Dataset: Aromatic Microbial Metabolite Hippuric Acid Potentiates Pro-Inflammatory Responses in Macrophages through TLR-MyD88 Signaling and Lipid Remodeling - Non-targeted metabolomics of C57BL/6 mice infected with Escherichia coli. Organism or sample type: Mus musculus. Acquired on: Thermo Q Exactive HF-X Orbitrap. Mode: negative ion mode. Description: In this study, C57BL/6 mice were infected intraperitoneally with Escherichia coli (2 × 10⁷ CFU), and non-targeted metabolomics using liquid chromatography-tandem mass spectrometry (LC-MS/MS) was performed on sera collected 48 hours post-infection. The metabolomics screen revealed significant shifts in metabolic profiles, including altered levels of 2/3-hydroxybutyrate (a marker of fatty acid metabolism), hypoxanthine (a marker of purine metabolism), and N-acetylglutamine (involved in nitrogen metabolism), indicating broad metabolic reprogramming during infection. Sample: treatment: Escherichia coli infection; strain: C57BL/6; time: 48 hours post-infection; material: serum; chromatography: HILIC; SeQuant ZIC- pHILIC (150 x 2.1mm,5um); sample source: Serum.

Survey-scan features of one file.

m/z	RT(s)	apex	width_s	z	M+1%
84.0091	448	1.5e6	8	-	-
258.9211	448	1.5e6	15	-	-
174.9567	448	1.0e6	38	-	-
120.0698	448	9.3e5	13	-	-
304.0160	448	3.4e5	30	-	-
306.0130	448	3.1e5	26	-	-
234.9311	448	2.4e5	15	-	-
440.8723	448	2.2e5	11	1	42
196.0649	449	2.3e6	17	1	7
312.9085	449	2.3e6	13	1	21
336.8986	449	7.6e5	12	-	-
311.9122	449	6.2e5	13	-	-
150.0327	449	6.1e5	7	-	-
331.9190	449	4.3e5	16	-	-
324.0726	449	3.8e5	7	-	-
152.0297	449	2.5e5	6	-	-
108.9019	449	2.4e5	34	-	-
134.8946	450	4.1e6	16	-	-
92.9280	450	4.1e6	10	-	-
94.9251	450	2.8e6	9	-	-
286.9121	450	2.8e6	6	-	-
232.9248	450	2.2e6	4	-	-
288.9090	450	1.1e6	8	-	-
209.9342	450	1.1e6	15	1	11
172.9579	450	8.3e5	9	-	-
166.8343	450	7.1e5	8	-	-
111.0199	450	6.1e5	7	-	-
364.8891	450	4.2e5	4	-	-
168.8320	450	3.2e5	11	-	-
233.9244	450	3.0e5	4	-	-
212.9285	450	2.6e5	10	-	-
288.1453	450	2.1e5	9	-	-
165.0404	451	2.8e6	6	1	5
287.0522	451	1.1e6	8	1	11
198.9544	451	7.8e5	15	-	-
151.0262	451	3.1e5	7	-	-
330.9191	452	2.1e6	15	-	-
332.9161	452	8.3e5	15	1	18
252.9417	452	6.7e5	13	-	-
152.9958	452	6.1e5	7	-	-
329.9226	452	4.7e5	15	-	-
145.0506	452	3.8e5	10	-	-
341.1466	452	3.5e5	10	-	-
142.9728	452	2.7e5	9	-	-
259.9207	452	2.5e5	15	-	-
96.9765	452	2.3e5	8	-	-
254.9387	452	2.3e5	13	-	-
346.1620	452	2.3e5	9	-	-
70.9461	453	3.8e6	13	-	-
72.9431	453	3.3e6	12	-	-
174.9567	453	1.2e6	12	-	-
98.9736	453	6.6e5	4	-	-
74.9402	453	6.3e5	13	-	-
276.9317	453	4.7e5	15	-	-
230.1034	453	4.7e5	12	-	-
99.9701	453	4.0e5	38	-	-
96.9620	453	3.8e5	9	-	-
140.9758	453	2.7e5	8	-	-
100.9710	453	2.5e5	35	-	-
538.2583	455	5.3e5	10	2	65
156.9461	455	2.7e5	21	-	-
94.9251	456	2.4e6	4	-	-
196.0649	456	2.1e6	4	-	-
168.0778	456	1.8e6	6	-	-
239.0038	456	1.3e6	8	1	6
316.9810	456	5.3e5	8	-	-
277.0864	456	3.2e5	8	-	-
204.0546	456	2.5e5	6	-	-
197.8080	457	4.5e6	4	-	-
129.0193	457	4.3e6	7	-	-
199.8050	457	2.4e6	6	-	-
160.8420	457	1.9e6	10	-	-
196.0746	457	1.7e6	7	-	-
146.0822	457	1.2e6	9	-	-
187.1088	457	6.8e5	11	-	-
238.0073	457	3.3e5	8	-	-
96.9635	457	2.9e5	6	-	-
134.8946	458	3.2e6	7	-	-
202.9977	458	2.4e6	3	-	-
168.0181	458	2.2e6	3	-	-
211.0013	458	1.3e6	6	-	-
87.0087	458	1.2e6	17	-	-
205.1311	458	1.2e6	7	-	-
132.8678	458	1.1e6	55	-	-
179.0561	458	9.1e5	6	-	-
124.0150	458	8.6e5	7	-	-
204.9947	458	8.0e5	6	-	-
152.1199	458	7.2e5	7	-	-
198.0716	458	5.4e5	8	-	-
246.0983	458	3.6e5	7	-	-
207.1282	458	3.6e5	8	-	-
283.0298	458	3.3e5	6	-	-
136.8631	458	2.5e5	20	-	-
452.1194	458	2.3e5	8	-	-
165.0405	459	2.5e6	9	-	-
149.0454	459	1.7e6	6	-	-
142.9985	459	1.5e6	33	-	-
147.0299	459	1.5e6	38	-	-
75.0087	459	1.3e6	8	-	-
226.0125	459	1.1e6	7	-	-
303.0583	459	5.5e5	4	-	-
185.0223	459	3.4e5	4	-	-
161.0092	459	2.9e5	6	-	-
323.0793	459	2.7e5	4	-	-
83.0139	459	2.7e5	43	-	-
132.9001	459	2.7e5	6	-	-
246.9473	459	2.4e5	4	-	-
379.0299	459	2.2e5	4	-	-
138.0196	460	2.3e6	38	-	-
111.0087	460	1.1e6	47	-	-
145.0142	460	1.0e6	53	-	-
112.9879	460	6.3e5	7	1	8
228.0878	460	6.3e5	7	-	-
224.9798	460	6.3e5	6	-	-
330.1309	460	4.3e5	6	-	-
135.8947	460	4.1e5	45	-	-
359.0986	460	4.0e5	10	-	-
228.0096	460	3.5e5	53	-	-
157.1234	461	1.6e6	38	-	-
167.0389	461	5.4e5	4	-	-
169.8336	461	2.4e5	8	-	-
93.0346	462	3.6e6	17	-	-
84.0091	462	2.4e6	13	1	3
357.0316	462	1.9e6	10	1	13
101.0243	462	1.2e6	8	1	4
378.1092	462	2.7e5	16	-	-
135.9709	462	2.3e5	38	-	-
190.0510	462	2.2e5	8	-	-
168.0181	464	3.6e6	10	1	5
91.0221	464	1.9e6	15	-	-
124.0152	464	1.5e6	10	-	-
76.9700	464	1.2e6	13	-	-
189.0031	464	5.0e5	9	-	-
83.7633	464	3.6e5	15	-	-
166.0135	464	3.2e5	15	-	-
138.0196	465	2.8e6	8	-	-
336.0469	465	1.2e6	12	1	34
96.9773	465	6.6e5	15	-	-
173.0819	465	5.3e5	11	-	-
83.7642	465	2.8e5	13	-	-
328.1264	465	2.3e5	11	-	-
222.0984	466	3.2e6	11	1	9
231.1549	466	2.3e6	11	1	8
160.0980	466	4.7e5	11	-	-
245.1143	466	4.3e5	10	1	19
167.0327	466	3.1e5	8	-	-
335.0396	466	2.2e5	7	-	-
335.0590	467	2.3e5	12	-	-
167.0177	468	6.8e5	4	-	-
219.1755	469	4.3e6	80	-	-
359.0484	469	1.7e6	18	1	12
377.0589	469	7.9e5	16	1	12
220.1192	469	4.8e5	10	-	-
413.0717	469	3.6e5	8	-	-
185.0126	469	3.2e5	8	-	-
341.1719	469	2.5e5	8	-	-
245.0433	470	3.2e6	9	1	6
189.0906	470	3.4e5	10	-	-
136.8631	470	2.5e5	14	-	-
129.0193	471	3.3e6	6	-	-
208.9347	471	1.6e6	7	-	-
123.9020	471	7.5e5	11	-	-
158.1187	471	6.0e5	10	-	-
196.0649	471	3.0e5	11	-	-
114.0309	472	1.1e6	4	-	-
165.0194	472	4.9e5	17	-	-
246.0573	472	4.5e5	11	-	-
238.0255	472	2.6e5	8	-	-
202.0487	472	2.4e5	9	-	-
210.9317	474	6.5e5	10	-	-
391.1550	474	4.0e5	8	1	16
272.0545	474	3.3e5	8	-	-
116.0353	474	2.9e5	14	-	-
100.9856	474	2.3e5	48	-	-
91.0221	475	2.0e6	8	1	3
193.0135	475	1.4e6	8	-	-
195.0106	475	4.3e5	8	-	-
171.0663	475	3.3e5	24	-	-
214.9956	475	2.6e5	9	-	-
338.1109	475	2.5e5	9	-	-
115.0764	476	1.3e6	26	-	-
76.9701	476	1.2e6	7	-	-
360.0930	476	4.1e5	9	-	-
143.1077	477	2.0e6	13	-	-
197.8080	477	1.9e6	10	-	-
195.8110	477	1.2e6	9	-	-
123.9020	477	1.2e6	6	-	-
162.8392	477	1.1e6	9	-	-
160.8421	477	1.0e6	8	-	-
199.8051	477	8.0e5	9	-	-
166.9938	477	6.2e5	497	-	-
158.0337	477	3.4e5	11	-	-
164.0388	477	3.2e5	10	-	-
164.8362	477	3.2e5	7	-	-
217.0485	477	2.7e5	12	-	-
191.0199	478	4.3e6	7	-	-
93.0346	478	3.6e6	17	-	-
138.0197	478	2.7e6	9	-	-
147.0299	478	2.6e6	11	-	-
87.0088	478	1.8e6	9	-	-
114.0308	478	1.6e6	6	1	4
97.0043	478	1.2e6	14	-	-
325.0653	478	2.6e5	11	-	-
337.0630	479	1.5e6	10	1	8
121.0295	479	1.4e6	65	-	-
363.0798	479	1.1e6	9	1	10
315.0810	479	1.0e6	9	1	7
173.0931	479	4.6e5	5	-	-
336.8986	479	4.4e5	20	-	-
347.0473	479	3.1e5	10	-	-
353.0368	479	2.1e5	9	-	-
91.0221	480	2.0e6	8	-	-
368.1248	480	1.1e6	14	1	14
87.0452	480	8.8e5	5	-	-
376.0061	480	3.2e5	11	-	-
129.0194	481	3.9e6	10	-	-
138.0197	481	2.6e6	17	-	-
114.0309	481	1.4e6	6	-	-
377.0024	481	1.4e6	11	1	10
299.0249	481	1.2e6	12	1	6
399.0954	481	5.7e5	8	1	11
298.0285	481	2.9e5	10	-	-
548.1514	481	2.5e5	9	-	-
454.9800	481	2.5e5	11	1	16
177.0405	481	2.3e5	11	-	-
181.0719	483	3.0e6	11	1	6
84.0091	483	2.5e6	20	1	5
95.9802	483	1.0e6	158	-	-
332.1255	483	8.9e5	10	1	17
385.1163	483	7.7e5	8	1	11
96.9774	483	7.3e5	133	-	-
387.0784	483	4.7e5	11	1	15
395.0129	483	3.9e5	12	-	-
383.0472	483	3.7e5	15	-	-
384.1200	483	2.4e5	8	-	-
179.0187	483	2.2e5	11	-	-
147.0299	484	3.8e6	6	-	-
165.0405	484	2.0e6	6	-	-
102.0560	484	2.0e6	15	1	4
174.9567	484	1.2e6	25	-	-
363.0232	484	6.1e5	12	-	-
195.0457	484	4.4e5	11	-	-
195.0553	484	3.0e5	11	-	-
258.9212	484	2.2e5	18	-	-
94.9788	484	2.1e5	21	-	-
416.1427	485	6.0e5	14	1	16
170.9970	485	6.0e5	26	-	-
173.0932	486	3.9e6	9	1	6
87.0088	486	2.6e6	15	-	-
75.0088	486	1.1e6	20	-	-
194.9060	486	8.4e5	18	-	-
383.1006	486	7.0e5	9	1	14
369.1212	486	3.5e5	10	-	-
154.9474	486	2.9e5	10	-	-
172.9580	487	1.6e6	17	-	-
232.9248	487	2.6e5	21	-	-
182.0321	488	6.5e5	8	-	-
254.0156	488	5.5e5	22	1	9
438.9848	488	3.2e5	22	-	-
219.1756	489	3.9e6	16	-	-
91.0221	489	1.9e6	14	-	-
156.9461	489	2.7e5	10	-	-
308.0990	491	1.6e6	10	1	12
320.0923	491	2.3e5	9	-	-
190.0359	491	2.1e5	43	-	-
967.0201	492	2.4e5	9	-	-
165.0405	493	3.7e6	9	1	5
175.0249	493	2.8e6	9	-	-
101.0608	494	1.2e6	62	-	-
966.3526	494	5.6e5	9	-	-
239.1403	494	4.1e5	55	-	-
869.8169	494	2.9e5	12	-	-
966.2410	494	2.8e5	15	3	211
966.4646	495	4.7e5	11	3	127
966.6864	495	4.5e5	11	-	-
165.0405	496	3.6e6	10	1	5
179.0562	496	3.4e6	11	-	-
869.9169	496	2.4e5	14	-	-
71.0139	497	2.3e6	6	-	-
85.0295	497	9.0e5	11	-	-
125.8991	497	4.4e5	32	-	-
123.9020	498	1.9e6	31	-	-
125.9002	498	7.0e5	32	-	-
127.8973	498	2.4e5	35	-	-
869.7169	498	2.1e5	12	-	-
174.0171	500	4.5e6	7	1	4
101.0244	500	3.1e6	8	-	-
232.0828	500	3.8e5	10	-	-
159.0663	500	2.7e5	28	-	-
161.0456	501	3.1e6	6	-	-
361.0076	501	2.8e6	23	1	7
84.0091	501	2.7e6	20	-	-
119.0349	501	2.1e6	6	-	-
174.9568	501	1.7e6	8	-	-
115.0764	501	1.3e6	54	1	7
360.0112	501	7.0e5	23	-	-
105.9359	501	5.5e5	29	-	-
383.1147	501	3.6e5	8	1	20
353.0901	501	2.2e5	19	-	-
85.0295	502	1.5e6	5	-	-
503.2116	502	5.0e5	11	1	28
353.0729	502	3.1e5	12	-	-
143.0350	503	2.9e6	6	-	-
91.0221	503	1.9e6	34	1	3
371.0833	503	3.1e5	18	-	-
107.9341	503	2.5e5	25	-	-
219.1756	504	3.9e6	4	-	-
93.0346	504	3.3e6	7	-	-
283.0301	504	3.2e6	11	1	6
310.1023	504	1.4e6	7	1	12
463.0938	504	1.3e6	9	1	18
282.0337	504	8.4e5	12	-	-
141.0169	504	6.8e5	21	-	-
521.0993	504	5.9e5	14	1	23
156.9461	504	5.1e5	19	-	-
143.5564	504	5.0e5	9	-	-
231.0988	504	3.7e5	9	-	-
221.0102	504	3.7e5	8	-	-
245.0127	504	2.9e5	10	-	-
417.1884	504	2.8e5	40	-	-
118.9805	504	2.8e5	11	-	-
229.0831	504	2.8e5	13	-	-
416.1793	504	2.6e5	9	-	-
427.1268	504	2.6e5	10	-	-
277.0332	504	2.2e5	12	-	-
311.1689	504	2.2e5	17	1	28
239.0231	504	2.2e5	9	-	-
188.0929	504	2.2e5	19	-	-
349.1620	504	2.1e5	10	-	-
547.1696	505	4.5e6	12	1	19
425.1114	505	3.1e6	16	1	14
143.1077	505	2.0e6	39	-	-
157.1234	505	1.7e6	31	-	-
369.1098	505	1.2e6	13	1	16
445.0831	505	8.6e5	11	1	14
115.0036	505	8.0e5	12	-	-
379.0694	505	5.7e5	16	1	13
401.0761	505	4.2e5	8	-	-
462.0975	505	3.8e5	9	-	-
397.0799	505	3.1e5	12	-	-
367.1193	505	3.0e5	10	-	-
265.1481	505	2.3e5	14	-	-
85.0295	506	2.3e6	7	-	-
546.1733	506	1.3e6	12	-	-
205.0354	506	9.8e5	11	-	-
83.0139	506	5.2e5	27	-	-
390.1444	506	4.1e5	17	-	-
175.0294	506	3.7e5	11	-	-
153.0170	506	3.6e5	14	-	-
367.0919	506	2.7e5	9	-	-
172.9009	506	2.6e5	12	-	-
227.1039	506	2.3e5	35	-	-
444.0866	506	2.2e5	11	-	-
84.0091	508	2.6e6	23	-	-
363.0746	508	2.1e6	12	1	16
123.0615	508	1.5e6	4	-	-
79.9574	508	1.4e6	3	-	-
424.1150	508	8.6e5	18	-	-
362.0782	508	5.9e5	11	1	12
174.8989	508	3.0e5	18	-	-
595.7722	509	3.1e5	9	2	79
514.1023	509	2.1e5	4	-	-
335.0956	510	1.3e6	10	-	-
303.1251	510	8.3e5	9	-	-
239.1152	510	7.4e5	9	-	-
206.0105	510	5.0e5	7	-	-
413.1352	510	3.3e5	8	-	-
193.0354	510	2.8e5	10	-	-
143.0349	511	4.1e6	7	-	-
271.0042	511	3.0e6	9	-	-
123.0616	511	1.7e6	7	-	-
116.9285	511	1.6e6	44	-	-
242.0520	511	8.9e5	38	-	-
382.0484	511	6.7e5	9	-	-
299.0539	511	5.9e5	10	-	-
300.0396	511	5.8e5	7	-	-
306.1003	511	2.9e5	9	-	-
273.0000	511	2.4e5	17	-	-
218.0105	511	2.1e5	13	-	-
74.0247	511	2.1e5	15	-	-
119.0350	512	4.0e6	7	1	6
85.0295	512	2.7e6	10	-	-
367.1112	512	1.0e6	15	-	-
605.1753	512	4.4e5	16	-	-
218.0333	512	4.1e5	12	-	-
80.9652	512	3.8e5	25	-	-
429.9566	512	2.3e5	9	-	-
297.9728	512	2.1e5	8	-	-
126.0114	514	2.9e6	7	-	-
124.0280	514	3.6e5	17	-	-
87.0088	515	3.9e6	7	-	-
124.0044	515	2.7e6	6	-	-
123.9963	515	1.6e6	8	-	-
123.9816	515	5.8e5	6	-	-
250.0218	515	2.2e5	13	-	-
811.5894	515	2.1e5	7	-	-
125.0066	516	4.5e6	15	-	-
499.0521	516	2.3e6	10	-	-
111.9472	516	2.3e6	15	-	-
624.0675	516	8.6e5	11	-	-
